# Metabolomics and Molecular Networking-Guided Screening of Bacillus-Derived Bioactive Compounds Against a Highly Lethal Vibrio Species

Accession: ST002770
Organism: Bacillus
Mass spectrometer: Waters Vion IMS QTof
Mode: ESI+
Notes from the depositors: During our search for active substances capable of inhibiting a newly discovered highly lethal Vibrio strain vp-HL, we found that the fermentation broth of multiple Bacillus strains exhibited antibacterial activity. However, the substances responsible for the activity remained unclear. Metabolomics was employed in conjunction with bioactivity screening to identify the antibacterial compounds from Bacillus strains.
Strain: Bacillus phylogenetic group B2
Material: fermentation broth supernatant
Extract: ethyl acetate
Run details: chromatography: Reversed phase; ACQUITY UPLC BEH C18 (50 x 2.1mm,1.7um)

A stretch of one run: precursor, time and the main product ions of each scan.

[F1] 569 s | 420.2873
158.965 <100>

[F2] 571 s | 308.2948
158.965 <100>

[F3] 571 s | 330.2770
158.965 <100>

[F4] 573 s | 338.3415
158.965 <100>
252.877 <69>

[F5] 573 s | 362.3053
252.877 <100>

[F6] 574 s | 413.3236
158.965 <18>
378.915 <7>
399.309 <6>
413.324 <100>

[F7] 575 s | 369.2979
252.877 <100>
369.301 <61>

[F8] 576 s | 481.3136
226.952 <100>
325.210 <19>
368.424 <73>
378.915 <14>
442.439 <17>
456.839 <33>
481.315 <33>

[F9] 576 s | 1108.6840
681.454 <2>
699.466 <24>
723.528 <2>
951.637 <3>
1046.709 <8>
1064.722 <53>
1086.703 <100>
1106.637 <3>
1108.685 <20>

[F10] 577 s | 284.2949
284.296 <100>

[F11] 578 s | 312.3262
284.296 <83>
312.326 <100>

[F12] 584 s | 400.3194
90.977 <49>
158.965 <100>

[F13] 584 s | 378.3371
90.977 <49>
158.965 <100>

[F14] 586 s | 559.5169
383.134 <45>
527.407 <100>
546.502 <68>
557.507 <41>

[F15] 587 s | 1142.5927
582.412 <3>
681.479 <3>
909.592 <4>
990.649 <6>
1008.660 <36>
1022.675 <14>
1030.642 <100>
1044.657 <37>
1052.623 <20>
1066.640 <7>
1074.606 <15>
1096.589 <4>

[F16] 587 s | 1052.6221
441.271 <2>
469.329 <2>
582.412 <3>
653.423 <2>
671.434 <20>
681.479 <3>
685.441 <11>
909.592 <4>
990.649 <6>
1004.665 <3>
1008.660 <36>
1022.675 <14>
1030.642 <100>
1044.657 <37>
1052.623 <20>

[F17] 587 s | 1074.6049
667.438 <4>
685.441 <29>
695.497 <2>
923.610 <3>
994.673 <2>
1004.665 <7>
1022.675 <38>
1030.641 <12>
1044.657 <100>
1060.693 <2>
1066.640 <20>
1074.606 <39>

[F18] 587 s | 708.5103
551.330 <100>
613.565 <8>
629.554 <2>
663.459 <28>
675.470 <2>
688.449 <3>

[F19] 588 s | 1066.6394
582.412 <3>
681.479 <3>
685.441 <11>
909.592 <4>
990.649 <6>
1004.665 <3>
1008.660 <36>
1022.675 <14>
1030.642 <100>
1044.657 <37>
1052.623 <20>
1066.640 <7>

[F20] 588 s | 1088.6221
1044.657 <100>
1058.672 <3>
1074.606 <39>
1088.621 <13>

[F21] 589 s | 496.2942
226.952 <100>
306.126 <35>
307.135 <8>
327.079 <43>
336.926 <22>
362.189 <86>
378.919 <8>
383.141 <28>
388.850 <5>
404.914 <13>
406.330 <22>
444.310 <16>
452.318 <7>
471.344 <18>
475.289 <8>
483.297 <4>
485.358 <5>

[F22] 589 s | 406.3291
90.976 <41>
200.953 <100>
233.153 <19>
360.326 <21>

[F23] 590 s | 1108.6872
559.517 <4>
699.468 <3>
1036.694 <2>
1046.663 <6>
1047.729 <3>
1058.672 <4>
1064.723 <48>
1072.688 <8>
1086.704 <100>
1108.686 <17>

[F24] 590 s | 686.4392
309.281 <51>
327.079 <49>
551.629 <29>
591.368 <28>
603.312 <15>
609.399 <36>
613.565 <100>
631.430 <13>
649.419 <22>
664.450 <16>

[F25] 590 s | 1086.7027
624.458 <1>
699.468 <3>
737.540 <1>
933.628 <1>
1036.694 <2>
1046.663 <6>
1047.729 <3>
1050.704 <3>
1058.672 <4>
1064.723 <48>
1072.688 <8>
1086.704 <100>

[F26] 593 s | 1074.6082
455.288 <3>
559.517 <20>
568.372 <3>
647.420 <4>
685.438 <64>
857.658 <5>
1004.667 <6>
1022.675 <38>
1030.637 <8>
1044.657 <100>
1047.652 <5>
1066.641 <27>
1066.731 <4>
1074.605 <39>

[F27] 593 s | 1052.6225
671.434 <19>
681.478 <3>
685.438 <27>
909.590 <3>
990.648 <6>
1004.667 <3>
1008.659 <34>
1022.675 <16>
1030.642 <100>
1044.657 <42>
1047.652 <2>
1052.623 <21>

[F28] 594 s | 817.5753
141.114 <65>
307.226 <54>
339.229 <16>
341.022 <13>
369.200 <97>
393.297 <14>
395.269 <21>
407.331 <17>
411.187 <36>
438.188 <29>
476.196 <19>
509.500 <18>
531.101 <12>
551.294 <41>
573.163 <43>
580.435 <18>
589.141 <13>
604.337 <16>
610.396 <17>
637.394 <21>
648.424 <100>
660.377 <16>
661.371 <14>
675.270 <11>
702.492 <19>
711.491 <12>
729.556 <13>
733.520 <15>
734.512 <22>
757.397 <20>
771.522 <12>
787.682 <16>
789.538 <15>
802.701 <26>
803.579 <12>
815.691 <12>

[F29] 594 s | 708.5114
301.211 <5>
437.186 <5>
495.266 <100>
551.328 <62>
607.391 <53>
647.421 <3>
659.568 <4>
663.455 <22>
686.440 <17>
687.444 <8>

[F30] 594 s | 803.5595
141.114 <65>
307.226 <54>
339.229 <16>
341.022 <13>
369.200 <97>
393.297 <14>
395.269 <21>
407.331 <17>
411.187 <36>
438.188 <29>
476.196 <19>
495.461 <16>
509.500 <18>
531.101 <12>
573.163 <43>
580.435 <18>
589.141 <13>
592.590 <18>
604.337 <16>
610.396 <17>
637.394 <21>
641.150 <81>
648.424 <100>
660.377 <16>
660.380 <16>
661.371 <14>
669.419 <16>
683.136 <14>
702.492 <19>
729.556 <13>
733.520 <15>
734.512 <22>
757.397 <20>
766.495 <13>
787.682 <16>
789.538 <15>

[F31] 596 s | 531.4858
228.231 <3>
274.274 <3>
282.280 <100>
283.263 <65>
299.307 <4>
315.192 <2>
369.200 <16>
417.256 <2>
443.312 <4>
453.167 <2>
463.110 <2>
491.342 <2>
498.902 <3>
512.504 <33>

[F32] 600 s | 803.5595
463.204 <36>
531.485 <100>
601.371 <20>
610.396 <17>
640.421 <11>
665.460 <33>
703.420 <31>
714.493 <13>
727.472 <18>
734.518 <15>
755.485 <12>
791.565 <16>

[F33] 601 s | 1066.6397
441.271 <3>
469.325 <2>
582.411 <4>
667.436 <2>
681.486 <2>
687.445 <3>
909.590 <4>
923.609 <3>
1004.665 <6>
1018.677 <6>
1022.674 <36>
1036.690 <34>
1044.656 <100>
1058.672 <80>
1066.639 <20>

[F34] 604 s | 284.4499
284.295 <100>

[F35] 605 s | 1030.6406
284.295 <5>
427.257 <2>
451.314 <2>
531.486 <6>
559.518 <22>
561.525 <1>
573.533 <1>
657.418 <20>
681.483 <3>
687.446 <4>
980.656 <1>
990.651 <5>
992.684 <1>
1008.662 <40>
1030.641 <100>

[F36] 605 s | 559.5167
253.264 <2>
254.247 <12>
284.291 <2>
311.311 <3>
384.144 <1>
401.261 <1>
425.303 <1>
435.268 <1>
489.156 <4>
498.281 <1>
499.374 <1>
505.370 <1>
517.474 <1>
540.886 <1>
544.381 <1>
559.518 <100>

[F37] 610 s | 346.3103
91.053 <100>
346.310 <20>

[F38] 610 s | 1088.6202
685.443 <11>
1018.679 <5>
1022.676 <22>
1036.690 <22>
1044.658 <100>
1058.673 <47>
1080.654 <8>
1088.621 <13>

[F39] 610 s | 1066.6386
254.248 <7>
255.251 <3>
281.295 <6>
282.280 <54>
310.311 <9>
327.078 <4>
383.141 <8>
559.518 <100>
585.532 <4>
631.535 <4>
671.434 <3>
1022.676 <4>
1036.690 <3>
1044.657 <84>
1058.673 <46>
1066.639 <89>

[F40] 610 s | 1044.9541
352.249 <3>
370.259 <5>
455.286 <6>
465.333 <5>
483.344 <9>
536.346 <3>
554.354 <6>
572.365 <3>
578.418 <6>
582.411 <5>
596.426 <15>
653.424 <11>
667.440 <9>
671.434 <66>
672.437 <25>
677.485 <5>
685.443 <50>
695.496 <14>
697.438 <4>
709.513 <4>
792.514 <3>
794.564 <3>
810.522 <5>
863.584 <5>
891.581 <3>
905.596 <7>
923.608 <17>
937.623 <6>
994.682 <7>
1004.666 <34>
1018.679 <23>
1022.676 <100>
1023.679 <60>
1024.682 <26>
1036.690 <98>
1044.955 <5>
